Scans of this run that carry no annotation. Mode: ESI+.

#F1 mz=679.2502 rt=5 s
365.136 (100),
337.105 (54),
366.138 (20),
338.108 (11)

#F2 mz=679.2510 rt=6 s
365.137 (100),
337.104 (49),
366.139 (26),
338.111 (11),
367.141 (5)

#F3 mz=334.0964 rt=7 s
149.059 (100),
105.033 (23),
150.063 (9),
106.037 (5)

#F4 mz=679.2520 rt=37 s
365.136 (100),
337.104 (50),
366.140 (17),
338.106 (11)

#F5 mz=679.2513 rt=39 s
365.137 (100),
337.105 (55),
366.138 (19),
338.110 (10)

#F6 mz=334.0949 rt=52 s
149.060 (100),
105.034 (25),
150.061 (8)

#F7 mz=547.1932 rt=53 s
337.105 (100),
338.107 (20),
233.078 (12)

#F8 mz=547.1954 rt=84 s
337.104 (100),
338.106 (23),
233.078 (16)

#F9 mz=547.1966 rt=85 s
337.104 (100),
338.109 (21),
233.079 (12)

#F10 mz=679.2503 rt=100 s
365.135 (100),
337.104 (59),
366.141 (24),
338.109 (13),
622.034 (4)

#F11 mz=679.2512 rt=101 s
365.136 (100),
337.104 (38),
366.137 (23),
338.106 (9)

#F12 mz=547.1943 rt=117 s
337.105 (100),
338.107 (20),
233.080 (17)

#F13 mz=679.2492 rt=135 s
365.136 (100),
337.105 (57),
366.139 (22),
338.109 (10)

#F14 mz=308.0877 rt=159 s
124.086 (100),
123.079 (78),
204.043 (73),
148.051 (64),
120.044 (60),
241.109 (59),
184.006 (58),
136.039 (42),
213.115 (22),
122.070 (19),
95.059 (16),
242.109 (15),
308.090 (15),
108.043 (11),
186.032 (10),
125.090 (9),
185.007 (9),
93.032 (9),
96.067 (9),
205.045 (9),
138.053 (8),
121.047 (7)

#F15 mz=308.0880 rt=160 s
124.086 (100),
204.044 (62),
123.079 (60),
148.050 (59),
120.044 (53),
241.108 (44),
184.006 (43),
136.039 (30),
186.033 (24),
308.092 (20),
93.033 (14),
96.068 (13),
213.115 (13),
108.043 (11),
205.047 (11),
242.109 (11),
95.062 (8),
125.092 (8),
121.048 (7),
149.055 (7),
122.070 (7),
138.057 (6)

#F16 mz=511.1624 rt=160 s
233.077 (100),
301.073 (82),
234.081 (18),
302.077 (12),
301.039 (6),
303.070 (4)

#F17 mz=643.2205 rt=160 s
365.136 (100),
366.138 (21),
301.074 (10),
337.104 (7),
602.022 (7)

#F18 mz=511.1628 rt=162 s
233.078 (100),
301.070 (52),
302.076 (18),
234.078 (12),
371.075 (5),
303.064 (5)

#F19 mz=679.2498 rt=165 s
365.136 (100),
337.104 (51),
366.140 (21),
338.109 (10)

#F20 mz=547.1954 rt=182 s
337.104 (100),
338.108 (25),
233.078 (12)

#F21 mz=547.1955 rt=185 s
337.105 (100),
338.109 (20),
233.077 (18)

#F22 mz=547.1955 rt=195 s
337.105 (100),
338.109 (19),
233.079 (11),
339.108 (5)

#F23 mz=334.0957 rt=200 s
149.059 (100),
105.034 (24),
150.062 (11),
215.023 (8),
197.014 (5)

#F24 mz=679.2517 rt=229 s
365.136 (100),
337.105 (50),
366.139 (17),
338.110 (8)

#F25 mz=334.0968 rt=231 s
149.059 (100),
105.034 (26),
150.063 (14),
215.021 (8),
197.010 (7)

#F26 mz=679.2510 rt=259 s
365.136 (100),
337.103 (48),
366.138 (22),
338.110 (10),
367.141 (5)

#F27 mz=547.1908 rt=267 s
337.104 (100),
338.108 (27),
233.079 (15)

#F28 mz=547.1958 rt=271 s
337.105 (100),
338.108 (22),
233.078 (15)

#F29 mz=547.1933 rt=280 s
337.104 (100),
338.107 (24),
233.078 (15),
407.054 (5)

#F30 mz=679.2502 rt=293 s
365.136 (100),
337.104 (42),
366.139 (21),
338.109 (9)

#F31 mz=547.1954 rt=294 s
337.104 (100),
338.111 (17),
233.079 (13)

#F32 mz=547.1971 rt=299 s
337.105 (100),
338.109 (17),
233.077 (12)

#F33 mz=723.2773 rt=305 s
409.162 (100),
410.163 (24),
337.109 (16),
411.163 (5)

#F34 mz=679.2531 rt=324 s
365.136 (100),
337.103 (52),
366.141 (25),
338.110 (13),
409.161 (7),
250.066 (4),
471.137 (4)

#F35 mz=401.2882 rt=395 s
401.287 (100),
149.063 (15),
215.021 (12),
105.033 (7),
115.961 (6),
399.308 (4),
197.012 (4),
296.293 (4),
133.975 (4),
283.268 (4),
117.958 (3),
247.929 (3)

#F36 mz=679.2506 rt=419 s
365.137 (100),
337.104 (52),
366.139 (28),
338.108 (11),
677.411 (5)

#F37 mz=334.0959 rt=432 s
149.059 (100),
105.034 (29),
215.026 (9),
179.003 (5)

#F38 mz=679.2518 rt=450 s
365.137 (100),
337.105 (48),
366.139 (21),
338.109 (11)

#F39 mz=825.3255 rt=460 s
511.210 (100),
512.212 (24),
337.106 (14),
513.218 (5)

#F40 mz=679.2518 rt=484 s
365.136 (100),
337.104 (53),
366.140 (28),
338.108 (12),
677.492 (5)

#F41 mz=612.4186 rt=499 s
612.415 (100),
337.103 (5),
609.333 (5)

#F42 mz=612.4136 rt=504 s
612.414 (100),
337.104 (14),
610.342 (8),
609.359 (8)

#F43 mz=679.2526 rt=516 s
365.137 (100),
337.105 (60),
366.140 (26),
338.110 (8)

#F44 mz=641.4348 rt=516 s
641.437 (100),
365.135 (4)

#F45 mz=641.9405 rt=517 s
641.938 (100),
640.435 (15),
337.103 (7),
283.260 (7)

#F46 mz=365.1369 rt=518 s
365.137 (100),
243.099 (10)

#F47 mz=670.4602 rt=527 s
670.455 (100),
667.403 (5),
117.092 (4),
337.108 (4),
668.410 (3)

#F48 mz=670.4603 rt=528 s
670.456 (100),
667.410 (7),
311.300 (3)

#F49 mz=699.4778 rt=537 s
699.477 (100),
337.101 (10),
117.092 (4),
384.332 (3),
447.287 (3),
371.246 (3)

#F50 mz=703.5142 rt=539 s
699.981 (100),
700.478 (76),
365.135 (47),
700.985 (35),
117.090 (17),
699.481 (9),
701.480 (8),
384.323 (7),
337.096 (5),
366.144 (5),
158.126 (5),
175.131 (4),
233.173 (4),
385.335 (4)

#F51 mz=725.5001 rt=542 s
723.602 (100),
725.496 (35),
467.310 (5)

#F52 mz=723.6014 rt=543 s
723.602 (100),
261.133 (2),
467.318 (2),
721.513 (2)

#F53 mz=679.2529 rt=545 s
365.136 (100),
381.384 (77),
645.632 (76),
337.105 (48),
646.637 (26),
366.140 (24),
382.388 (18),
364.359 (14),
338.107 (8),
663.637 (8),
100.112 (7)

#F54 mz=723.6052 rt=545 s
723.601 (100),
721.496 (5),
380.242 (3),
337.105 (3),
438.282 (3),
467.304 (3)

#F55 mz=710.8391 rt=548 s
365.136 (100),
366.140 (48),
117.090 (22),
137.105 (15),
175.130 (14),
108.086 (13),
157.122 (13),
337.102 (11),
195.147 (10),
233.177 (10),
447.294 (9),
679.466 (8),
448.293 (8),
563.383 (7),
707.493 (7),
429.283 (6),
505.340 (6),
338.103 (6),
186.125 (6),
99.082 (6),
503.324 (6),
367.147 (5)

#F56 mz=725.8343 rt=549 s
725.835 (100),
723.602 (67),
337.106 (8),
175.133 (7),
365.129 (7),
722.587 (6),
313.197 (5),
371.238 (5),
389.242 (5)

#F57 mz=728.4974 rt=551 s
728.499 (100),
725.831 (41),
725.496 (35),
726.162 (31),
726.500 (14),
725.597 (3),
726.846 (3),
563.383 (2),
337.108 (2),
175.129 (2),
447.293 (2),
726.418 (2)

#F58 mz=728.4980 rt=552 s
728.496 (100),
725.832 (42),
725.496 (34),
726.164 (31),
726.499 (18),
337.104 (6),
726.833 (4),
447.299 (3),
505.339 (3),
115.077 (2)

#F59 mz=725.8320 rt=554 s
725.829 (100),
337.104 (42),
723.600 (16),
117.092 (9),
338.113 (8),
447.302 (8),
505.338 (7),
438.292 (5),
389.257 (5),
337.066 (5),
409.269 (4),
249.063 (4)

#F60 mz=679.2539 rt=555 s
365.136 (100),
337.105 (49),
645.631 (27),
381.386 (25),
366.139 (19),
338.109 (8),
646.634 (7),
677.407 (6),
677.484 (6),
367.143 (5),
364.354 (4),
382.390 (4)

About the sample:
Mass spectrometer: maXis
This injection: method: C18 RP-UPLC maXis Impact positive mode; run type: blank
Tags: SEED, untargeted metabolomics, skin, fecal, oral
